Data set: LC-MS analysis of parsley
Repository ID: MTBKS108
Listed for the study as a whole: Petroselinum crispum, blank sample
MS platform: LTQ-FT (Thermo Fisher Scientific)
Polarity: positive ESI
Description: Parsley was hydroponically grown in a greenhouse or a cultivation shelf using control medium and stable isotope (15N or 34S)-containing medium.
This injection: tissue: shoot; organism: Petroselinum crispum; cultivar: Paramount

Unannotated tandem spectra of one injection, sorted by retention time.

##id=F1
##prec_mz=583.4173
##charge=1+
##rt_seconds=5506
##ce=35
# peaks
233.2251  0.04
237.1612  0.05
357.2354  0.08
361.3590  0.06
375.4382  0.07
429.3472  0.04
491.5326  0.16
547.3666  0.25
555.5981  0.04
564.7203  0.12
565.4628  1.00

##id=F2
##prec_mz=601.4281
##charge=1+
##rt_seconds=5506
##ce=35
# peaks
263.1209  0.20
349.1049  0.11
351.3199  0.05
353.3329  0.05
361.3531  0.04
419.3662  0.05
427.4725  0.09
441.5400  0.08
459.6635  0.04
509.4153  0.11
531.5817  0.05
545.1265  0.07
565.6378  0.36
583.4372  1.00

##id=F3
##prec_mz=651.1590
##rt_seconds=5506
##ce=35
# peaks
271.1826  1.00
433.1104  0.04
475.2744  0.04
519.2024  0.70
565.2598  0.06
633.2662  0.04

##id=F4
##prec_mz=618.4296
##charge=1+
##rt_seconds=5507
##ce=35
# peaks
221.1483  0.19
256.2697  0.12
286.2866  0.13
299.3200  0.10
336.3967  0.09
383.8504  0.14
415.2036  0.14
477.4774  0.18
490.5109  0.13
491.2914  0.12
582.3266  0.18
583.5842  0.53
600.8738  0.33
601.5835  1.00

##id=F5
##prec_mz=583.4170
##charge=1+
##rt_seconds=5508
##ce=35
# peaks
174.9657  0.04
221.2264  0.12
233.2435  0.07
235.2215  0.06
341.1983  0.05
349.3601  0.05
375.3545  0.04
385.4401  0.05
491.5164  0.16
509.4902  0.07
525.3121  0.07
547.2074  0.10
564.5886  0.16
565.4471  1.00

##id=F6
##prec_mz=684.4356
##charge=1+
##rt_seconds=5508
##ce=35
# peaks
307.2585  0.10
395.4539  0.05
473.1833  0.06
487.4583  1.00
505.4479  0.28
648.4138  0.05
649.4898  0.08
666.4482  0.16

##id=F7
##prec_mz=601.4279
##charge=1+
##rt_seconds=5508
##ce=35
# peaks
210.2010  0.06
221.9880  0.05
253.2098  0.10
263.2791  0.15
279.3395  0.05
280.3232  0.07
508.5394  0.07
509.4033  0.12
521.5005  0.07
557.4722  0.06
560.1014  0.07
565.3651  0.25
582.9441  0.27
583.5594  1.00

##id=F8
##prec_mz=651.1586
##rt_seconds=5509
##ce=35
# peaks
271.0798  1.00
433.1406  0.06
475.2529  0.05
519.1398  0.67
565.1177  0.09

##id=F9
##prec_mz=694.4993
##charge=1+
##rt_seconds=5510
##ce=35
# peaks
607.3959  0.06
663.4111  1.00

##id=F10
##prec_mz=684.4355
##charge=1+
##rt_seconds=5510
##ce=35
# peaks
255.1749  0.05
307.2418  0.10
469.4431  0.07
487.4731  1.00
504.7885  0.06
505.4390  0.24
665.9401  0.16

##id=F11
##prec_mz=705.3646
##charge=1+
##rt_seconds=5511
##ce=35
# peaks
391.4759  0.22
486.1114  0.21
507.3760  1.00
519.5929  0.49
531.6333  0.24
578.2852  0.23
650.2792  0.23
655.2757  0.29
661.7870  0.23
669.6689  0.37
673.7977  0.22
686.4433  0.52
687.6502  0.40
688.5793  0.24

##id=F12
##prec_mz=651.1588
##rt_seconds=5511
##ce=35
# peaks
271.1534  1.00
519.1407  0.60
565.1813  0.05

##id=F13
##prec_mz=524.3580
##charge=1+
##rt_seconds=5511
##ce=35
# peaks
185.0718  0.56
186.0854  0.05
505.4823  1.00
506.4664  0.85

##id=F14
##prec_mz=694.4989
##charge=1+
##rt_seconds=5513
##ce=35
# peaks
607.3352  0.06
663.3917  1.00

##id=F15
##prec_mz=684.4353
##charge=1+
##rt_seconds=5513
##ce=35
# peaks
255.2863  0.06
472.9107  0.10
487.4771  1.00
504.7462  0.08
505.4294  0.29
648.1312  0.04
649.3084  0.13
665.4698  0.04
666.4945  0.12

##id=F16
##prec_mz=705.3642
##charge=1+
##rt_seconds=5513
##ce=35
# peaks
304.2842  0.36
385.1524  0.27
457.4047  0.27
507.3139  0.83
645.6525  0.16
646.7925  0.15
655.4202  0.15
659.9224  0.20
669.0997  0.18
673.5082  0.20
674.1358  0.25
677.6127  0.18
686.4931  1.00
687.4050  0.74

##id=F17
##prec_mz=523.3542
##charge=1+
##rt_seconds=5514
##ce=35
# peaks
185.0515  0.52
186.1057  0.08
505.4354  1.00
506.5302  0.86

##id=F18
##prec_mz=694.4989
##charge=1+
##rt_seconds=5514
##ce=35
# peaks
607.4542  0.05
663.4007  1.00
664.3934  0.54

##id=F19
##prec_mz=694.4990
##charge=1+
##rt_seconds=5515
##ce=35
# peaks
607.3914  0.05
663.3514  1.00

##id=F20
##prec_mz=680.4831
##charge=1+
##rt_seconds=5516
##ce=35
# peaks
301.0880  0.30
319.3116  0.19
375.4268  0.44
415.4813  0.23
427.2003  0.42
504.9124  0.18
549.3522  0.17
613.5982  0.30
632.6889  0.20
643.8038  0.26
657.0391  0.24
661.6730  0.78
662.6058  1.00
663.5771  0.39

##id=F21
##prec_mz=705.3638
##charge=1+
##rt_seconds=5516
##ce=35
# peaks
405.4295  0.43
424.7465  0.31
427.3054  1.00
469.3725  0.56
499.8651  0.35
507.5764  0.74
533.2373  0.36
559.7645  0.31
560.3744  0.35
583.9130  0.53
641.7535  0.50
658.7263  0.56
669.3401  0.68
687.0776  0.64

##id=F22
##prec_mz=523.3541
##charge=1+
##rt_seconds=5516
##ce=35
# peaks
185.0286  0.54
186.1049  0.05
505.4042  0.98
506.4623  1.00

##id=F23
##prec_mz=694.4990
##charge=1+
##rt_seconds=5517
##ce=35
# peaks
607.3546  0.06
663.3991  1.00
664.4239  0.58

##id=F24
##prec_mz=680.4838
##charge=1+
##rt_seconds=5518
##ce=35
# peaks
301.0241  0.62
465.3946  0.56
478.1877  0.50
505.1527  0.43
568.4790  0.33
588.9390  0.44
598.4088  0.45
613.2783  0.44
622.5297  0.35
643.9387  0.40
644.6436  0.40
657.1989  0.62
661.4349  1.00
662.4357  0.50

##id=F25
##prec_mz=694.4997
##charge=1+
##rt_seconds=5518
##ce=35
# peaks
607.3887  0.05
663.4238  1.00
664.5147  0.58

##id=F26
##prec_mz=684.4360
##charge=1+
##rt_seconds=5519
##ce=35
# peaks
417.3185  0.07
487.3569  1.00
488.4897  0.79
505.3038  0.09
506.2049  0.13
573.4538  0.08
620.4680  0.08
630.3808  0.11
633.2492  0.11
639.4180  0.08
649.0764  0.42
650.5877  0.09
667.3879  0.55
676.3303  0.09

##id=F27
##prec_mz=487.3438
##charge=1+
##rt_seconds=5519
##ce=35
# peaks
180.9862  0.18
213.1367  0.11
215.1928  0.10
233.2821  0.10
277.0562  0.10
289.2024  0.13
297.1699  0.11
375.3295  0.17
389.4502  0.17
395.4733  0.73
413.3366  0.18
431.4565  0.19
451.2428  0.10
469.4482  1.00

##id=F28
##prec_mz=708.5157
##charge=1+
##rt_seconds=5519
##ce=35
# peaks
607.3723  0.15
663.3691  1.00

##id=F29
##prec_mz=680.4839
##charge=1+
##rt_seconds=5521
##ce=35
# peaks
225.2720  0.44
398.1768  0.38
405.2452  0.38
449.2701  0.38
462.5185  0.35
477.1792  0.58
539.6404  0.41
581.7964  0.46
616.2756  0.53
619.6783  0.49
638.9756  0.38
661.2631  0.38
662.5350  1.00
663.6769  0.35

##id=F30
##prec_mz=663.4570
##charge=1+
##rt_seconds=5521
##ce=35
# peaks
551.3882  0.36
552.3640  0.22
607.4005  1.00
608.4597  0.54

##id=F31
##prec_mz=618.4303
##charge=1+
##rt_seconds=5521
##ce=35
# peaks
231.0438  0.17
273.1182  0.16
307.8275  0.53
353.7344  0.51
383.3890  0.15
414.1532  0.31
480.9377  0.16
551.2966  0.15
572.3060  0.51
574.3958  0.18
582.0292  0.33
582.6752  0.79
600.2104  1.00
600.8295  0.29

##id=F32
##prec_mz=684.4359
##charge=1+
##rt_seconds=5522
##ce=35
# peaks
391.2942  0.20
461.0035  0.10
473.3303  0.19
487.3799  0.25
488.4406  1.00
503.3187  0.11
503.9404  0.10
505.2640  0.14
559.4896  0.09
636.3975  0.12
642.7160  0.13
649.1603  0.23
666.4963  0.22
667.6460  0.65

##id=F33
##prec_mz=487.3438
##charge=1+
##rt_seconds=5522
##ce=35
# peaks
157.0621  0.09
180.9805  0.20
215.2229  0.20
233.1710  0.09
235.2806  0.10
253.2034  0.13
257.1506  0.10
289.1552  0.20
301.1830  0.07
375.3799  0.07
395.3178  1.00
413.4240  0.23
431.3563  0.34
469.4362  0.85

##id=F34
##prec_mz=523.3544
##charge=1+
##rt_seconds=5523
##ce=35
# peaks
184.9540  0.41
504.9520  0.21
505.5557  1.00

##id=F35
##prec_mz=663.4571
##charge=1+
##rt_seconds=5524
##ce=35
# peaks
551.3678  0.37
552.4194  0.26
607.3839  1.00
608.3953  0.64

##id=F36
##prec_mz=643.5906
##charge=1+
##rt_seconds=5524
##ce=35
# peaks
287.2521  0.07
372.3098  0.09
486.4169  0.09
491.6930  0.07
539.8897  0.11
551.3703  0.06
557.4484  0.11
558.6109  0.06
573.3314  0.07
592.6544  0.07
607.4076  0.15
621.5242  0.11
625.4330  1.00
626.5424  0.44

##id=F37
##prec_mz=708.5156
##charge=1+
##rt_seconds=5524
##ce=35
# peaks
607.4902  0.14
663.4477  1.00

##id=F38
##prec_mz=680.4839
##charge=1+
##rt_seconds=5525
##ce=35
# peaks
301.1780  1.00
518.5934  0.04
549.2245  0.47
595.3091  0.05
663.3857  0.16

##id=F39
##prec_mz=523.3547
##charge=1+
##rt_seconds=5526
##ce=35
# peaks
185.0262  0.29
505.4192  1.00

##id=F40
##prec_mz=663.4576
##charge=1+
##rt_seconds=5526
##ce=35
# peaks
495.3870  0.05
551.3385  0.44
607.3589  1.00

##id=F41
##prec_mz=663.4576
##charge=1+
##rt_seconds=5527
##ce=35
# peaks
551.3201  0.40
552.3013  0.25
607.3857  1.00
608.3751  0.60

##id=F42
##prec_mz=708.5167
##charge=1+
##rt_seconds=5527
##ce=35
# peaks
607.4380  0.13
663.3799  1.00

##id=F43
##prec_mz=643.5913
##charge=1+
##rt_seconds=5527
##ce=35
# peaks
320.8520  0.07
371.9957  0.08
525.4855  0.07
527.5958  0.12
540.5729  0.09
551.6288  0.10
557.5712  0.08
569.6860  0.11
599.6291  0.06
601.9820  0.06
611.2180  0.07
625.4687  1.00
626.2968  0.14
634.5671  0.06

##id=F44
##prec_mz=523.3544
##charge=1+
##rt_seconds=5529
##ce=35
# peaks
185.0742  0.32
505.3962  1.00

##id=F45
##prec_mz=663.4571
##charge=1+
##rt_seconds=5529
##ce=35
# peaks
495.3812  0.05
551.4034  0.47
607.3578  1.00

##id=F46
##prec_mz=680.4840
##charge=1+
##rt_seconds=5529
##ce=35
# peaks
286.2687  0.08
301.0654  1.00
502.3074  0.04
549.1994  0.92
595.3758  0.09
635.4538  0.06
663.4362  0.14

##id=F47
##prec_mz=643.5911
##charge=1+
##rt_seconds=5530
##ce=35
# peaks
272.9622  0.11
391.1664  0.11
471.3021  0.11
540.6497  0.11
542.6068  0.19
565.5414  0.17
569.4501  0.11
597.1817  0.11
608.4651  0.14
611.4607  0.15
625.3033  1.00
626.3823  0.35
634.5003  0.12
635.2364  0.14

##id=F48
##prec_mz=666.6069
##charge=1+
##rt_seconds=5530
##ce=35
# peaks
329.9288  0.06
369.2045  0.05
510.2766  0.05
518.8347  0.07
529.5820  0.05
531.4774  0.05
553.7458  0.24
554.4661  0.35
606.3901  0.07
609.4684  0.32
610.4173  1.00
647.6395  0.10
648.2480  0.14
657.2028  0.12

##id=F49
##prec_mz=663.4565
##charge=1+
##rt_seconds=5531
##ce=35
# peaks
495.4143  0.06
551.3072  0.47
607.3485  1.00

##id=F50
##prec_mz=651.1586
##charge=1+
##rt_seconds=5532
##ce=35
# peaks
271.0807  1.00
519.2353  0.64
565.1928  0.05

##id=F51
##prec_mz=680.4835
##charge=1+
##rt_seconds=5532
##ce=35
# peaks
239.2696  0.04
286.0677  0.11
301.1195  1.00
302.1346  0.04
348.3464  0.04
549.2522  0.51
640.6849  0.04
648.9387  0.05
663.6198  0.18
664.5209  0.06

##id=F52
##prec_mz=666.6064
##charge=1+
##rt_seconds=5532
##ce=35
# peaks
422.4080  0.06
428.6692  0.05
486.7467  0.05
488.3370  0.06
521.6355  0.06
553.6511  0.16
554.4537  0.37
609.4600  0.15
610.4785  1.00
617.5783  0.06
630.5753  0.07
634.9518  0.07
648.4545  0.36
657.6137  0.08

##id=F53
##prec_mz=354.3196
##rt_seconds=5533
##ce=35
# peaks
295.1815  0.10
313.3102  1.00
331.1392  0.55
336.3224  0.15

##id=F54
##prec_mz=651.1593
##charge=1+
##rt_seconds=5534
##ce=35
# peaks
271.1720  1.00
433.3249  0.05
519.2490  0.69
565.1887  0.08
632.4444  0.04

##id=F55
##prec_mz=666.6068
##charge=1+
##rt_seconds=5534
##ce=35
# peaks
253.1092  0.04
321.2332  0.05
504.7317  0.06
553.5201  0.25
554.4351  0.10
603.5677  0.04
606.3194  0.05
609.5639  0.22
610.4177  1.00
620.2473  0.08
629.9290  0.07
638.8504  0.06
647.7949  0.08
648.4505  0.36

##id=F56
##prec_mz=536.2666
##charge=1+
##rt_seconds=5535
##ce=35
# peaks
385.1465  0.07
399.1201  0.08
505.1455  1.00

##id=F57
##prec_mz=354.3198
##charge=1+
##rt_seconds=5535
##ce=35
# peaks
295.1458  0.06
313.2878  1.00
331.0940  0.49
336.3257  0.22

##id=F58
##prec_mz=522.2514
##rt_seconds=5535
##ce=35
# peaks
184.0760  0.31
271.2579  0.05
296.1472  0.06
436.1801  0.07
486.4035  0.09
503.3311  0.15
504.3857  1.00
505.2079  0.19

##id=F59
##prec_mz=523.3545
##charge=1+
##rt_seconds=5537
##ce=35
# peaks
185.0920  0.55
186.0985  0.06
505.4492  1.00
506.4432  0.92

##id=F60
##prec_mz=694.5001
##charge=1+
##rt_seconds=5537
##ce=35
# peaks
607.3737  0.06
663.3668  1.00

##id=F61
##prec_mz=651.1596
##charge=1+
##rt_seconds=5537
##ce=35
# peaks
271.0426  1.00
433.0682  0.05
519.1451  0.60
564.9964  0.05

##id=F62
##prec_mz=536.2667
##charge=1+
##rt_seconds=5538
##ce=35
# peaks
385.1320  0.05
399.2486  0.06
505.2228  1.00
517.9130  0.08

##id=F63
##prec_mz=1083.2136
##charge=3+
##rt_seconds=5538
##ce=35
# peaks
415.5014  0.19
861.2384  0.20
917.4705  0.67
944.2933  0.29
1010.1711  0.36
1040.3601  0.18
1112.1199  0.16
1130.3625  0.18
1227.4451  0.19
1233.3896  0.35
1247.6133  1.00
1271.1489  0.22
1304.7234  0.65
1305.5513  0.38

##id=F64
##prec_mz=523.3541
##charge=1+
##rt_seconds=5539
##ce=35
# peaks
185.0523  0.55
186.0589  0.05
505.4316  1.00
506.4269  0.87

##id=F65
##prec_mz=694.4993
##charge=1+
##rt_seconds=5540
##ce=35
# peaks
607.3647  0.06
663.3602  1.00

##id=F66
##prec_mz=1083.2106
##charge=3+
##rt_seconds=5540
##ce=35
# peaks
917.1110  1.00
944.2073  0.36
1009.9178  0.23
1103.1364  0.30
1233.1917  0.25
1247.4026  0.82
1248.4015  0.66
1271.3286  0.44
1271.9717  0.21
1304.3237  0.20
1304.9779  0.67
1305.9519  0.30
1359.4774  0.22
1420.4077  0.22

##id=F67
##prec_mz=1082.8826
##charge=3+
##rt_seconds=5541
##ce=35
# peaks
415.4083  0.21
852.2552  0.14
859.9600  0.10
917.9835  0.20
977.6328  0.09
983.6462  0.12
1067.6414  0.14
1247.0906  0.48
1248.0400  0.56
1304.7876  1.00
1305.4939  0.26
1483.2324  0.13
1487.3710  0.14
1559.4470  0.09

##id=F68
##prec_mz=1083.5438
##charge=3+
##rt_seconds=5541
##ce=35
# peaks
781.3663  0.42
917.4955  1.00
918.2797  0.43
944.5397  0.66
1010.4496  0.37
1011.1042  0.48
1041.2683  0.57
1233.8339  0.36
1247.6200  0.69
1248.4266  0.76
1269.7231  0.38
1271.8129  0.52
1305.2476  0.88
1370.6459  0.36

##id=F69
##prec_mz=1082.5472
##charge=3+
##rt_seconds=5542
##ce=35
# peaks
781.3283  0.24
917.0132  0.34
917.8080  0.69
944.5933  0.26
1010.2505  0.70
1011.4363  0.27
1040.2273  0.56
1041.4055  0.42
1066.8417  0.22
1226.5259  0.25
1232.9329  0.28
1247.3473  0.41
1305.0333  1.00
1358.3688  0.22

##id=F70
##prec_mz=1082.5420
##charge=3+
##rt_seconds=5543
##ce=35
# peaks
917.6044  0.76
918.4061  0.25
983.7687  0.30
1009.9591  0.38
1010.5911  0.27
1231.1602  0.26
1232.8700  0.82
1246.8347  0.42
1247.6182  0.67
1266.9314  0.25
1271.0029  0.42
1304.6704  1.00
1325.0468  0.26
1748.0725  0.26

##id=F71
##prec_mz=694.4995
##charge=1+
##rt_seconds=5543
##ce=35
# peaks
607.3729  0.06
663.3873  1.00

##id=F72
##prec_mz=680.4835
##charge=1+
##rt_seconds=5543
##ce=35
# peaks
221.0982  0.16
347.4105  0.15
361.2647  0.15
366.0945  0.16
367.1924  0.26
514.5051  0.14
549.0801  0.26
631.1344  0.27
634.3502  0.27
645.3600  0.20
659.4156  0.25
661.7405  0.44
662.4678  1.00
663.5195  0.19

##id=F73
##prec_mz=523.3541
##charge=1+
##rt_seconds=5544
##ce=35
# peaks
184.9679  0.50
186.0618  0.06
505.4488  1.00
506.4233  0.92

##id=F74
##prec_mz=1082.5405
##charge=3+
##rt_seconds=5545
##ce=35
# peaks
415.2367  0.35
691.1161  0.24
851.8700  0.20
903.1456  0.20
917.4203  0.75
918.2332  0.78
943.9344  0.45
1233.2242  0.21
1242.1426  0.20
1247.2919  1.00
1273.1448  0.28
1304.7476  0.69
1305.3682  0.22
1484.1206  0.29

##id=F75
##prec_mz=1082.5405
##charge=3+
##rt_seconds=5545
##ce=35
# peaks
917.6853  0.44
944.9185  0.33
1010.4171  0.74
1011.3774  0.36
1040.4067  0.38
1041.3618  0.52
1103.8041  0.37
1233.5146  1.00
1247.6045  0.53
1248.6619  0.35
1269.3048  0.39
1272.0795  0.59
1305.7976  0.38
1484.7745  0.36

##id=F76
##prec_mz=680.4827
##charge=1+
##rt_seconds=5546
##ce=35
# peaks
301.0406  0.42
313.2916  0.27
515.5826  0.27
548.4310  0.20
549.0904  0.25
562.6258  0.32
568.8364  0.24
577.2786  0.21
606.4799  0.25
627.3253  0.28
634.2056  0.48
637.0568  0.19
661.8688  1.00
663.5807  0.31

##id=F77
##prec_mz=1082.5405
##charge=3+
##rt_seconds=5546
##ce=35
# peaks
658.6981  0.46
780.4160  0.92
788.3907  0.38
850.9481  0.67
916.7152  0.47
1010.6035  0.38
1093.9124  0.71
1138.5416  0.58
1225.3999  0.36
1232.4121  0.66
1247.8264  1.00
1268.7957  0.46
1337.3929  0.48
1560.3636  0.59

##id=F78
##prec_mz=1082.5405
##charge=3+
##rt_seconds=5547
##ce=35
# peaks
781.3267  0.85
852.7805  0.36
917.9347  0.69
944.7126  0.61
946.1211  0.49
1041.4061  0.66
1103.6057  0.60
1234.3057  1.00
1248.9082  0.59
1270.0029  0.53
1305.6604  0.59
1358.9725  0.48
1421.0342  0.60
1485.1348  0.73

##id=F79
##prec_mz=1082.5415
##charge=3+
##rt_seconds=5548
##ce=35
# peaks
917.7773  1.00
944.2869  0.60
1010.4872  0.66
1041.4696  0.88
1103.5438  0.71
1233.8057  0.50
1247.6511  0.61
1269.4863  0.84
1272.1187  0.47
1305.2024  0.61
1359.4889  0.88
1370.6049  0.66
1420.1787  0.46
1485.0309  0.49

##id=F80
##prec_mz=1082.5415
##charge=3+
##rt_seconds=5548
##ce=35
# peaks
892.8765  0.41
911.0920  0.42
943.7010  1.00
946.7375  0.36
1009.5648  0.39
1025.6823  0.39
1136.8403  0.49
1247.3118  0.61
1271.3107  0.78
1304.3047  0.54
1359.8235  0.34
1360.6359  0.41
1474.8268  0.63
1979.0094  0.42

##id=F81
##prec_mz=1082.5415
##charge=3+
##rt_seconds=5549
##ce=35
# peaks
781.1252  0.40
845.4652  0.32
917.7853  0.96
945.2227  0.29
1010.8619  1.00
1011.6787  0.31
1067.7395  0.39
1103.8186  0.58
1233.7947  0.86
1234.7698  0.45
1248.0763  0.71
1248.8756  0.33
1305.3502  0.77
1359.4769  0.31

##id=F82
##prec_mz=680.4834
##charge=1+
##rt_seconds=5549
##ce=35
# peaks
281.2924  0.26
286.0060  0.32
429.3771  0.30
431.6734  0.28
504.7498  0.61
523.7324  0.36
532.3624  0.37
549.1199  0.25
551.3803  0.56
599.6613  0.26
613.7072  0.63
661.4982  1.00
662.3300  0.24
663.4392  0.75

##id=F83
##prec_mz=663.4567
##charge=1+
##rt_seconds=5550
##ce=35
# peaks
495.3306  0.04
551.3564  0.38
552.3865  0.24
607.3694  1.00
608.4853  0.60

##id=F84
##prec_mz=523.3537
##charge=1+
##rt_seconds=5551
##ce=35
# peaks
185.0615  0.33
505.3996  1.00

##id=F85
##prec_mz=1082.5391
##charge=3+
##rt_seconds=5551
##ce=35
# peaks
351.3561  0.30
780.5312  0.40
843.2395  0.56
903.6953  0.45
916.4628  0.94
965.5144  0.42
982.1938  0.33
1074.3007  1.00
1171.4189  0.40
1226.1323  0.31
1232.9496  0.45
1246.6055  0.43
1268.4541  0.57
1269.6987  0.45

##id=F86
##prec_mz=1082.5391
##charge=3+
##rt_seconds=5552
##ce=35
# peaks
894.7657  0.59
1010.5315  1.00
1041.1818  0.59
1042.3881  0.51
1067.7852  0.51
1103.8489  0.48
1227.3232  0.52
1234.1587  0.96
1247.5128  0.55
1269.7875  0.71
1360.3160  0.53
1371.3246  0.67
1421.3785  0.58
1484.8362  0.49

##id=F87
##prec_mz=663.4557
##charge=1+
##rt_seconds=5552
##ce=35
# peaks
551.3572  0.35
552.3130  0.20
607.3978  1.00
608.4685  0.48

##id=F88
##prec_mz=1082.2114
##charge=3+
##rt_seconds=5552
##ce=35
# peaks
702.3239  0.59
804.8677  0.38
851.1652  0.74
967.3497  0.38
985.1548  0.38
1045.9617  0.38
1063.4353  0.85
1269.4341  0.41
1303.7982  1.00
1312.9297  0.56
1369.2203  0.38
1555.8582  0.80
1607.9307  0.47
1670.9412  0.44

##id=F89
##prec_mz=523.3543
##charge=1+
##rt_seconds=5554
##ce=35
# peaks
185.0295  0.36
504.9563  0.13
505.5947  1.00

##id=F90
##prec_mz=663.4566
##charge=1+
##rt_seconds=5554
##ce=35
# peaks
495.4333  0.05
551.3045  0.46
607.4075  1.00

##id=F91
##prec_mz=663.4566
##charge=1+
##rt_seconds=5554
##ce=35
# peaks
551.3734  0.37
552.3354  0.23
607.3765  1.00
608.4019  0.59
